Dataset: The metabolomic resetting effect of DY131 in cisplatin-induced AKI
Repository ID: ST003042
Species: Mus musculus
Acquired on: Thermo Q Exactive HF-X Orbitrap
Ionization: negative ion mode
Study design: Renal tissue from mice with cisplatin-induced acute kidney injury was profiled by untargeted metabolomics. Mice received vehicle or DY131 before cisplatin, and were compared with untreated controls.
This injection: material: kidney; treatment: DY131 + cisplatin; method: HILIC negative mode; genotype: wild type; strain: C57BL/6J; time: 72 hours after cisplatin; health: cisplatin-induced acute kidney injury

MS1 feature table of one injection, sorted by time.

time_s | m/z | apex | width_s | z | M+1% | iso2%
462 | 317.109 | 1.3e5 | 6 | - | - | -
462 | 495.042 | 5.7e4 | 4 | - | - | -
462 | 242.006 | 5.0e4 | 8 | - | - | -
462 | 196.001 | 4.0e4 | 9 | - | - | -
462 | 266.088 | 3.9e4 | 4 | - | - | -
462 | 372.023 | 3.8e4 | 4 | - | - | -
462 | 367.027 | 3.7e4 | 8 | - | - | -
462 | 156.000 | 3.0e4 | 37 | - | - | -
462 | 100.003 | 2.7e4 | 14 | - | - | -
462 | 250.012 | 2.3e4 | 8 | - | - | -
462 | 199.169 | 1.5e4 | 8 | - | - | -
463 | 274.056 | 2.2e5 | 5 | - | - | -
463 | 361.066 | 2.0e5 | 6 | - | - | -
463 | 446.070 | 1.7e5 | 5 | - | - | -
463 | 226.012 | 1.6e5 | 13 | - | - | -
463 | 213.027 | 7.5e4 | 4 | - | - | -
463 | 246.985 | 2.6e4 | 12 | - | - | -
463 | 282.251 | 2.6e4 | 19 | - | - | -
463 | 280.060 | 2.2e4 | 4 | - | - | -
463 | 177.003 | 1.9e4 | 6 | - | - | -
464 | 487.099 | 1.5e5 | 4 | - | - | -
464 | 547.119 | 1.2e5 | 4 | - | - | -
464 | 520.119 | 6.8e4 | 4 | - | - | -
464 | 464.080 | 5.6e4 | 4 | - | - | -
464 | 150.055 | 2.2e4 | 18 | - | - | -
464 | 314.858 | 2.0e4 | 11 | - | - | -
464 | 287.953 | 1.9e4 | 11 | - | - | -
464 | 162.892 | 1.3e4 | 8 | - | - | -
465 | 298.069 | 1.5e5 | 4 | - | - | -
465 | 621.083 | 9.2e4 | 4 | - | - | -
465 | 243.038 | 4.6e4 | 7 | - | - | -
465 | 603.073 | 3.8e4 | 5 | - | - | -
465 | 160.910 | 1.9e4 | 19 | - | - | -
465 | 439.017 | 1.8e4 | 7 | - | - | -
466 | 398.015 | 1.6e5 | 6 | - | - | -
466 | 306.857 | 3.1e4 | 12 | - | - | -
466 | 311.856 | 2.7e4 | 14 | - | - | -
466 | 378.026 | 2.6e4 | 5 | - | - | -
466 | 195.050 | 2.3e4 | 16 | - | - | -
467 | 159.065 | 2.5e4 | 12 | - | - | -
467 | 470.046 | 2.1e4 | 4 | - | - | -
467 | 308.854 | 1.7e4 | 10 | - | - | -
468 | 244.022 | 1.2e5 | 10 | - | - | -
468 | 695.085 | 6.7e4 | 4 | - | - | -
468 | 184.985 | 6.3e4 | 5 | - | - | -
468 | 369.022 | 5.1e4 | 5 | - | - | -
468 | 256.236 | 4.6e4 | 25 | - | - | -
468 | 270.002 | 3.7e4 | 4 | - | - | -
468 | 455.046 | 3.5e4 | 6 | - | - | -
468 | 225.027 | 3.5e4 | 8 | - | - | -
468 | 476.092 | 3.3e4 | 6 | - | - | -
468 | 102.018 | 3.1e4 | 8 | - | - | -
468 | 125.035 | 3.0e4 | 10 | - | - | -
468 | 218.006 | 2.4e4 | 5 | - | - | -
468 | 384.995 | 2.1e4 | 5 | - | - | -
468 | 380.998 | 1.5e4 | 5 | - | - | -
468 | 186.113 | 1.1e4 | 7 | - | - | -
469 | 243.027 | 7.1e4 | 4 | - | - | -
469 | 157.122 | 6.1e4 | 26 | - | - | -
469 | 82.953 | 4.5e4 | 22 | - | - | -
469 | 312.855 | 4.4e4 | 14 | - | - | -
469 | 310.855 | 3.1e4 | 13 | - | - | -
469 | 309.856 | 2.9e4 | 12 | - | - | -
469 | 108.044 | 1.5e4 | 10 | - | - | -
469 | 163.024 | 1.4e4 | 8 | - | - | -
470 | 268.013 | 1.4e5 | 4 | - | - | -
470 | 199.001 | 1.3e5 | 8 | - | - | -
470 | 332.110 | 1.2e5 | 4 | - | - | -
470 | 210.991 | 1.0e5 | 5 | - | - | -
470 | 338.039 | 8.2e4 | 7 | - | - | -
470 | 288.949 | 7.1e4 | 13 | - | - | -
470 | 330.996 | 3.3e4 | 10 | - | - | -
470 | 118.040 | 2.6e4 | 18 | - | - | -
471 | 311.001 | 2.4e5 | 4 | - | - | -
471 | 289.067 | 2.0e5 | 4 | - | - | -
471 | 156.000 | 4.9e4 | 11 | - | - | -
471 | 250.144 | 2.2e4 | 15 | - | - | -
471 | 497.023 | 1.7e4 | 4 | - | - | -
472 | 246.062 | 2.2e5 | 4 | - | - | -
472 | 231.027 | 1.4e5 | 6 | - | - | -
472 | 233.154 | 2.2e4 | 14 | - | - | -
473 | 296.968 | 5.3e4 | 5 | - | - | -
473 | 122.974 | 3.8e4 | 8 | - | - | -
473 | 274.033 | 3.5e4 | 7 | - | - | -
474 | 266.958 | 1.4e5 | 6 | - | - | -
474 | 168.990 | 1.3e5 | 7 | - | - | -
474 | 166.983 | 3.9e4 | 5 | - | - | -
474 | 86.024 | 2.5e4 | 22 | - | - | -
474 | 316.044 | 2.4e4 | 8 | - | - | -
475 | 98.955 | 2.3e5 | 10 | - | - | -
475 | 271.999 | 7.7e4 | 5 | - | - | -
475 | 406.050 | 5.1e4 | 8 | - | - | -
475 | 159.964 | 1.9e4 | 7 | - | - | -
476 | 414.845 | 2.1e5 | 8 | - | - | -
476 | 196.894 | 2.0e5 | 11 | - | - | -
476 | 334.880 | 9.5e4 | 9 | - | - | -
476 | 512.823 | 8.3e4 | 7 | - | - | -
476 | 314.905 | 7.9e4 | 10 | - | - | -
476 | 661.073 | 7.3e4 | 7 | - | - | -
476 | 158.924 | 6.8e4 | 9 | - | - | -
476 | 278.949 | 5.3e4 | 8 | - | - | -
476 | 92.024 | 3.2e4 | 28 | - | - | -
476 | 368.002 | 2.9e4 | 4 | - | - | -
476 | 280.236 | 2.6e4 | 22 | - | - | -
476 | 436.827 | 2.6e4 | 8 | - | - | -
477 | 209.030 | 3.2e4 | 13 | - | - | -
477 | 317.027 | 2.5e4 | 8 | - | - | -
478 | 292.922 | 1.9e5 | 9 | - | - | -
478 | 190.035 | 1.3e5 | 4 | - | - | -
478 | 189.003 | 1.2e5 | 4 | - | - | -
478 | 102.055 | 6.5e4 | 10 | - | - | -
478 | 412.882 | 4.9e4 | 8 | - | - | -
478 | 197.894 | 3.0e4 | 8 | - | - | -
478 | 254.913 | 9.7e4 | 9 | - | - | -
478 | 294.962 | 6.2e4 | 6 | - | - | -
479 | 223.986 | 1.2e5 | 5 | - | - | -
479 | 234.941 | 8.9e4 | 6 | - | - | -
479 | 158.081 | 3.0e4 | 35 | - | - | -
480 | 205.035 | 6.0e4 | 6 | - | - | -
480 | 320.989 | 5.3e4 | 4 | - | - | -
480 | 198.917 | 2.6e4 | 13 | - | - | -
481 | 264.942 | 2.3e5 | 4 | - | - | -
481 | 132.029 | 1.4e5 | 4 | - | - | -
481 | 204.014 | 1.1e5 | 4 | - | - | -
481 | 384.033 | 4.8e4 | 4 | - | - | -
481 | 164.071 | 1.6e4 | 12 | - | - | -
482 | 438.019 | 1.6e5 | 4 | - | - | -
482 | 360.035 | 8.5e4 | 6 | - | - | -
483 | 322.957 | 2.1e5 | 4 | - | - | -
483 | 259.022 | 2.1e5 | 7 | - | - | -
483 | 340.968 | 7.5e4 | 6 | - | - | -
483 | 217.988 | 5.6e4 | 6 | - | - | -
483 | 219.977 | 3.7e4 | 14 | - | - | -
483 | 293.176 | 1.7e4 | 8 | - | - | -
484 | 325.082 | 1.5e5 | 5 | - | - | -
484 | 281.031 | 1.1e5 | 5 | - | - | -
484 | 259.970 | 7.5e4 | 6 | - | - | -
484 | 244.970 | 6.6e4 | 6 | - | - | -
484 | 222.014 | 3.1e4 | 6 | - | - | -
484 | 102.018 | 2.9e4 | 8 | - | - | -
484 | 457.888 | 2.2e4 | 7 | - | - | -
485 | 254.900 | 2.3e5 | 7 | - | - | -
485 | 292.946 | 8.5e4 | 5 | - | - | -
485 | 289.033 | 8.2e4 | 6 | - | - | -
485 | 224.980 | 5.5e4 | 7 | - | - | -
485 | 370.924 | 4.8e4 | 8 | - | - | -
485 | 361.066 | 3.9e4 | 10 | - | - | -
485 | 326.988 | 3.4e4 | 20 | - | - | -
485 | 442.017 | 2.9e4 | 6 | - | - | -
485 | 100.003 | 2.6e4 | 10 | - | - | -
485 | 150.055 | 2.3e4 | 35 | - | - | -
486 | 211.000 | 1.4e5 | 7 | - | - | -
486 | 232.952 | 1.2e5 | 14 | - | - | -
486 | 85.003 | 5.6e4 | 63 | - | - | -
486 | 324.973 | 3.6e4 | 8 | - | - | -
486 | 80.962 | 2.9e4 | 22 | - | - | -
486 | 233.154 | 2.4e4 | 16 | - | - | -
487 | 303.130 | 2.1e5 | 7 | - | - | -
487 | 233.957 | 1.2e5 | 6 | - | - | -
487 | 288.120 | 1.1e5 | 5 | - | - | -
487 | 337.055 | 5.0e4 | 5 | - | - | -
487 | 214.941 | 4.2e4 | 11 | - | - | -
487 | 135.044 | 4.1e4 | 15 | - | - | -
487 | 256.236 | 3.7e4 | 54 | - | - | -
487 | 318.094 | 3.3e4 | 5 | - | - | -
487 | 145.049 | 3.1e4 | 48 | - | - | -
487 | 626.136 | 2.5e4 | 7 | - | - | -
488 | 644.145 | 4.0e4 | 4 | - | - | -
490 | 290.098 | 1.7e5 | 4 | - | - | -
490 | 266.958 | 1.8e4 | 7 | - | - | -
491 | 158.992 | 1.4e5 | 5 | - | - | -
491 | 289.140 | 1.3e5 | 4 | - | - | -
491 | 462.065 | 1.3e5 | 4 | - | - | -
491 | 577.009 | 7.9e4 | 5 | - | - | -
491 | 306.962 | 6.6e4 | 7 | - | - | -
491 | 392.963 | 1.7e4 | 4 | - | - | -
492 | 312.918 | 5.7e4 | 13 | - | - | -
492 | 402.995 | 3.9e4 | 4 | - | - | -
492 | 207.991 | 1.1e4 | 7 | - | - | -
493 | 218.946 | 1.5e5 | 7 | - | - | -
493 | 350.952 | 1.2e5 | 4 | - | - | -
493 | 441.032 | 1.1e5 | 6 | - | - | -
493 | 292.994 | 5.7e4 | 6 | - | - | -
493 | 423.022 | 3.6e4 | 6 | - | - | -
493 | 439.017 | 2.8e4 | 22 | - | - | -
493 | 212.980 | 2.7e4 | 4 | - | - | -
493 | 250.145 | 1.9e4 | 7 | - | - | -
493 | 467.150 | 1.5e4 | 9 | - | - | -
493 | 241.217 | 1.5e4 | 7 | - | - | -
494 | 334.880 | 4.8e4 | 8 | - | - | -
494 | 86.024 | 2.3e4 | 18 | - | - | -
494 | 368.059 | 7.8e4 | 8 | - | - | -
494 | 258.001 | 6.0e4 | 4 | - | - | -
494 | 380.015 | 4.3e4 | 7 | - | - | -
494 | 797.112 | 2.6e4 | 5 | - | - | -
494 | 274.140 | 2.2e4 | 5 | - | - | -
494 | 203.103 | 1.6e4 | 6 | - | - | -
495 | 398.053 | 8.2e4 | 5 | - | - | -
495 | 209.030 | 3.5e4 | 70 | - | - | -
495 | 640.140 | 3.0e4 | 5 | - | - | -
495 | 227.201 | 1.3e4 | 12 | - | - | -
496 | 400.028 | 1.0e5 | 5 | - | - | -
496 | 396.994 | 4.1e4 | 4 | - | - | -
496 | 475.060 | 3.5e4 | 4 | - | - | -
496 | 378.012 | 3.0e4 | 7 | - | - | -
496 | 282.251 | 2.6e4 | 13 | - | - | -
496 | 192.022 | 2.2e4 | 13 | - | - | -
496 | 418.039 | 2.1e4 | 5 | - | - | -
496 | 436.005 | 1.5e4 | 5 | - | - | -
497 | 102.018 | 3.2e4 | 125 | - | - | -
498 | 280.035 | 1.8e5 | 8 | - | - | -
498 | 122.984 | 6.8e4 | 7 | - | - | -
498 | 361.019 | 4.3e4 | 4 | - | - | -
498 | 159.964 | 1.8e4 | 7 | - | - | -
499 | 189.003 | 6.9e4 | 6 | - | - | -
499 | 157.122 | 5.4e4 | 5 | - | - | -
499 | 317.182 | 3.3e4 | 6 | - | - | -
499 | 91.029 | 2.6e4 | 53 | - | - | -
500 | 336.062 | 4.3e4 | 4 | - | - | -
500 | 270.002 | 1.4e4 | 8 | - | - | -
501 | 259.022 | 2.0e5 | 7 | - | - | -
501 | 394.978 | 9.8e4 | 3 | - | - | -
501 | 102.055 | 2.3e4 | 14 | - | - | -
502 | 184.984 | 1.5e5 | 6 | - | - | -
502 | 217.943 | 1.2e5 | 4 | - | - | -
502 | 460.049 | 6.5e4 | 3 | - | - | -
502 | 74.024 | 2.5e4 | 52 | - | - | -
502 | 312.171 | 1.2e4 | 11 | - | - | -
502 | 234.913 | 1.1e4 | 8 | - | - | -
503 | 376.030 | 1.4e5 | 5 | - | - | -
503 | 406.542 | 9.7e4 | 3 | - | - | -
503 | 164.071 | 2.0e4 | 8 | - | - | -
503 | 214.941 | 1.7e4 | 6 | - | - | -
504 | 370.967 | 1.2e5 | 4 | - | - | -
504 | 320.062 | 5.8e4 | 3 | - | - | -
504 | 314.028 | 4.7e4 | 4 | - | - | -
504 | 280.236 | 2.0e4 | 13 | - | - | -
504 | 199.169 | 1.0e4 | 4 | - | - | -
505 | 387.117 | 2.4e4 | 8 | - | - | -
505 | 324.517 | 1.6e4 | 4 | - | - | -
505 | 322.957 | 1.5e4 | 7 | - | - | -
506 | 298.033 | 1.9e4 | 4 | - | - | -
507 | 442.052 | 3.0e4 | 6 | - | - | -
507 | 505.989 | 2.5e4 | 6 | - | - | -
508 | 259.022 | 1.4e5 | 4 | - | - | -
508 | 547.999 | 7.3e4 | 4 | - | - | -
508 | 273.496 | 5.6e4 | 3 | - | - | -
508 | 226.995 | 4.3e4 | 8 | - | - | -
508 | 452.000 | 3.8e4 | 4 | - | - | -
508 | 576.026 | 2.5e4 | 5 | - | - | -
508 | 207.050 | 1.1e4 | 11 | - | - | -
509 | 408.957 | 3.4e4 | 5 | - | - | -
509 | 312.918 | 3.7e4 | 19 | - | - | -
509 | 195.905 | 1.8e4 | 8 | - | - | -
509 | 336.887 | 1.3e4 | 8 | - | - | -
510 | 268.972 | 2.8e4 | 14 | - | - | -
510 | 274.140 | 1.8e4 | 4 | - | - | -
511 | 258.985 | 1.6e5 | 4 | - | - | -
511 | 353.002 | 1.2e5 | 4 | - | - | -
512 | 377.014 | 9.5e4 | 4 | - | - | -
512 | 245.086 | 2.2e4 | 6 | - | - | -
513 | 462.066 | 4.8e4 | 4 | - | - | -
513 | 230.529 | 3.4e4 | 4 | - | - | -
514 | 241.059 | 4.3e4 | 35 | - | - | -
514 | 314.905 | 3.2e4 | 17 | - | - | -
516 | 414.008 | 1.1e5 | 3 | - | - | -
516 | 563.994 | 6.5e4 | 3 | - | - | -
516 | 400.028 | 5.2e4 | 3 | - | - | -
516 | 426.022 | 4.6e4 | 6 | - | - | -
516 | 455.996 | 2.7e4 | 7 | - | - | -
516 | 90.991 | 1.9e4 | 6 | - | - | -
516 | 412.883 | 1.1e4 | 12 | - | - | -
517 | 392.072 | 5.3e4 | 5 | - | - | -
517 | 325.992 | 3.3e4 | 5 | - | - | -
517 | 212.980 | 1.9e4 | 5 | - | - | -
518 | 202.026 | 1.9e4 | 9 | - | - | -
518 | 269.943 | 1.2e4 | 9 | - | - | -
519 | 181.050 | 1.6e4 | 10 | - | - | -
520 | 160.039 | 1.6e4 | 36 | - | - | -
522 | 186.964 | 1.0e5 | 47 | - | - | -
523 | 196.894 | 2.0e5 | 29 | - | - | -
523 | 153.030 | 1.6e4 | 22 | - | - | -
523 | 164.071 | 1.5e4 | 12 | - | - | -
523 | 214.941 | 9.4e3 | 7 | - | - | -
524 | 429.018 | 4.1e4 | 6 | - | - | -
525 | 236.902 | 7.7e4 | 23 | - | - | -
525 | 334.880 | 4.7e4 | 18 | - | - | -
525 | 134.893 | 2.5e4 | 22 | - | - | -
525 | 207.050 | 1.8e4 | 7 | - | - | -
526 | 254.913 | 1.7e5 | 45 | - | - | -
526 | 274.872 | 5.5e4 | 20 | - | - | -
526 | 199.133 | 1.4e4 | 41 | - | - | -
527 | 270.939 | 5.0e4 | 39 | - | - | -
527 | 197.894 | 2.5e4 | 33 | - | - | -
528 | 356.861 | 1.8e4 | 39 | - | - | -
528 | 348.915 | 1.5e4 | 11 | - | - | -
528 | 330.000 | 1.5e4 | 39 | - | - | -
529 | 430.002 | 9.5e4 | 4 | - | - | -
529 | 168.102 | 3.4e4 | 91 | - | - | -
529 | 123.055 | 2.1e4 | 33 | - | - | -
530 | 330.996 | 5.4e4 | 46 | - | - | -
530 | 289.949 | 3.5e4 | 51 | - | - | -
530 | 169.086 | 1.8e4 | 27 | - | - | -
531 | 228.920 | 1.3e5 | 45 | - | - | -
531 | 86.024 | 1.8e4 | 13 | - | - | -
532 | 366.926 | 4.0e4 | 44 | 1 | 38 | -
532 | 192.910 | 1.8e4 | 9 | - | - | -
533 | 287.953 | 7.5e4 | 75 | - | - | -
533 | 314.879 | 5.7e4 | 42 | - | - | -
533 | 296.869 | 1.7e4 | 20 | - | - | -
534 | 312.855 | 2.9e4 | 23 | - | - | -
534 | 250.144 | 2.3e4 | 14 | - | - | -
534 | 312.171 | 2.0e4 | 18 | - | - | -
535 | 90.026 | 7.2e4 | 194 | - | - | -
535 | 210.972 | 5.8e4 | 49 | - | - | -
535 | 159.065 | 3.4e4 | 80 | - | - | -
536 | 209.975 | 1.6e4 | 16 | - | - | -
536 | 365.930 | 1.3e4 | 38 | - | - | -
537 | 76.969 | 1.3e4 | 7 | - | - | -
539 | 177.039 | 2.5e4 | 42 | - | - | -
540 | 336.887 | 2.8e4 | 44 | - | - | -
540 | 218.006 | 2.4e4 | 92 | - | - | -
540 | 442.052 | 8.9e3 | 7 | - | - | -
541 | 85.028 | 4.6e4 | 8 | - | - | -
541 | 269.212 | 1.5e4 | 13 | - | - | -
543 | 146.024 | 3.1e4 | 6 | - | - | -
543 | 203.022 | 1.8e4 | 70 | - | - | -
543 | 408.973 | 1.2e4 | 10 | - | - | -
544 | 236.105 | 1.5e4 | 14 | - | - | -
544 | 269.942 | 1.3e4 | 7 | - | - | -
545 | 374.847 | 1.3e4 | 4 | - | - | -
546 | 347.039 | 1.4e4 | 5 | - | - | -
548 | 230.150 | 3.2e4 | 5 | - | - | -
548 | 290.946 | 2.4e4 | 25 | - | - | -
548 | 153.029 | 1.7e4 | 21 | - | - | -
549 | 91.028 | 2.2e4 | 11 | - | - | -
549 | 168.980 | 1.3e4 | 5 | - | - | -
550 | 205.035 | 3.0e4 | 54 | - | - | -
551 | 182.996 | 2.0e4 | 52 | - | - | -
552 | 105.018 | 3.8e4 | 146 | - | - | -
552 | 311.856 | 2.4e4 | 32 | - | - | -
552 | 276.895 | 2.3e4 | 61 | - | - | -
552 | 253.923 | 2.1e4 | 9 | - | - | -
552 | 352.850 | 1.9e4 | 37 | - | - | -
552 | 242.079 | 1.3e4 | 10 | - | - | -
553 | 98.955 | 5.3e4 | 24 | - | - | -
553 | 308.855 | 1.9e4 | 39 | - | - | -
553 | 149.008 | 1.2e4 | 14 | - | - | -
554 | 309.856 | 3.1e4 | 42 | - | - | -
554 | 225.149 | 1.7e4 | 22 | - | - | -
555 | 348.902 | 1.9e4 | 25 | - | - | -
556 | 270.925 | 3.4e4 | 33 | - | - | -
556 | 199.133 | 1.4e4 | 10 | - | - | -
557 | 294.993 | 3.2e4 | 55 | - | - | -
557 | 160.910 | 2.3e4 | 7 | - | - | -
557 | 374.846 | 1.4e4 | 7 | - | - | -
558 | 246.950 | 4.2e4 | 72 | - | - | -
558 | 310.855 | 3.5e4 | 48 | - | - | -
558 | 160.039 | 2.0e4 | 21 | - | - | -
559 | 193.023 | 1.7e4 | 7 | - | - | -
559 | 169.086 | 1.4e4 | 19 | - | - | -
560 | 112.039 | 8.0e4 | 41 | - | - | -
560 | 185.081 | 3.2e4 | 60 | - | - | -
560 | 104.034 | 1.4e4 | 9 | - | - | -
560 | 248.984 | 9.6e3 | 12 | - | - | -
561 | 306.856 | 2.8e4 | 49 | - | - | -
561 | 240.870 | 1.9e4 | 52 | - | - | -
561 | 347.039 | 1.6e4 | 18 | - | - | -
561 | 168.980 | 1.4e4 | 4 | - | - | -
562 | 312.890 | 6.1e4 | 62 | - | - | -
562 | 163.024 | 2.3e4 | 81 | - | - | -
563 | 252.924 | 2.3e5 | 65 | - | - | -
563 | 283.130 | 1.7e4 | 22 | - | - | -
565 | 112.050 | 8.4e4 | 15 | - | - | -
565 | 128.900 | 2.1e4 | 29 | - | - | -
565 | 352.849 | 1.2e4 | 9 | - | - | -
566 | 112.998 | 8.6e4 | 171 | - | - | -
566 | 125.034 | 2.7e4 | 91 | - | - | -
566 | 339.199 | 1.6e4 | 33 | - | - | -
566 | 202.025 | 1.5e4 | 29 | - | - | -
567 | 197.894 | 1.3e4 | 14 | - | - | -
567 | 372.857 | 9.9e3 | 12 | - | - | -
568 | 134.893 | 3.5e4 | 58 | - | - | -
568 | 190.017 | 2.7e4 | 78 | - | - | -
568 | 258.950 | 2.3e4 | 41 | - | - | -
568 | 294.880 | 2.0e4 | 46 | - | - | -
569 | 104.042 | 1.7e4 | 16 | - | - | -
569 | 171.909 | 1.3e4 | 8 | - | - | -
570 | 164.034 | 2.4e4 | 173 | - | - | -
570 | 390.833 | 1.0e4 | 10 | - | - | -
571 | 146.045 | 4.2e4 | 67 | - | - | -
571 | 173.081 | 3.5e4 | 52 | - | - | -
571 | 199.133 | 1.4e4 | 7 | - | - | -
571 | 299.006 | 1.2e4 | 15 | - | - | -
571 | 212.092 | 1.2e4 | 12 | - | - | -
572 | 192.022 | 7.9e4 | 55 | - | - | -
573 | 137.939 | 6.1e4 | 11 | - | - | -
573 | 253.923 | 2.6e4 | 45 | - | - | -
573 | 149.008 | 1.6e4 | 20 | - | - | -
573 | 310.174 | 1.3e4 | 14 | - | - | -
